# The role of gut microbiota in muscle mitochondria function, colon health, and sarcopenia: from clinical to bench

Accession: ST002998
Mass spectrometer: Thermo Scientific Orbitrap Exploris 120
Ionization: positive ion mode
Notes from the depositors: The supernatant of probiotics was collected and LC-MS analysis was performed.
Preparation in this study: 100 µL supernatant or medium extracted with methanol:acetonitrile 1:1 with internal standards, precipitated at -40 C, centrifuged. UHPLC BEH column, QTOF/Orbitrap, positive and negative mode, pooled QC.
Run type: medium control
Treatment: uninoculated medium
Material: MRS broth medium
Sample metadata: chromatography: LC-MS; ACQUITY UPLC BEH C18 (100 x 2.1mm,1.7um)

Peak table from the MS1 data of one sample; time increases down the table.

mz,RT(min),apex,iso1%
747.5,1.79,1.3e6,-
981.1,1.79,1.1e6,-
778.5,1.79,1.1e6,-
1062.0,1.79,8.3e5,-
1055.2,1.79,7.4e5,55
197.1,1.80,5.0e6,-
709.5,1.80,2.5e6,69
1090.7,1.80,2.4e6,73
543.2,1.80,1.2e6,-
1062.7,1.80,9.3e5,-
790.0,1.80,6.3e5,-
743.5,1.80,5.7e5,-
306.1,1.80,5.4e5,-
224.1,1.81,1.6e6,-
555.9,1.81,1.5e6,-
219.1,1.81,8.6e5,-
720.5,1.81,7.8e5,-
556.3,1.81,6.9e5,-
1031.7,1.81,6.3e5,-
597.4,1.82,7.9e6,23
509.8,1.82,5.9e6,13
597.9,1.82,4.7e6,-
215.1,1.82,2.9e6,-
1091.2,1.82,2.9e6,-
510.3,1.82,2.8e6,-
724.8,1.82,2.2e6,-
685.8,1.82,1.8e6,-
952.6,1.82,1.5e6,-
656.1,1.82,1.4e6,-
222.1,1.82,1.2e6,-
1062.4,1.82,1.1e6,-
207.1,1.82,1.0e6,-
372.1,1.82,9.4e5,-
267.1,1.82,9.4e5,-
254.1,1.82,7.7e5,-
812.2,1.82,7.4e5,-
1063.0,1.82,7.2e5,-
1077.3,1.82,6.7e5,-
801.0,1.82,6.7e5,-
482.8,1.82,6.6e5,-
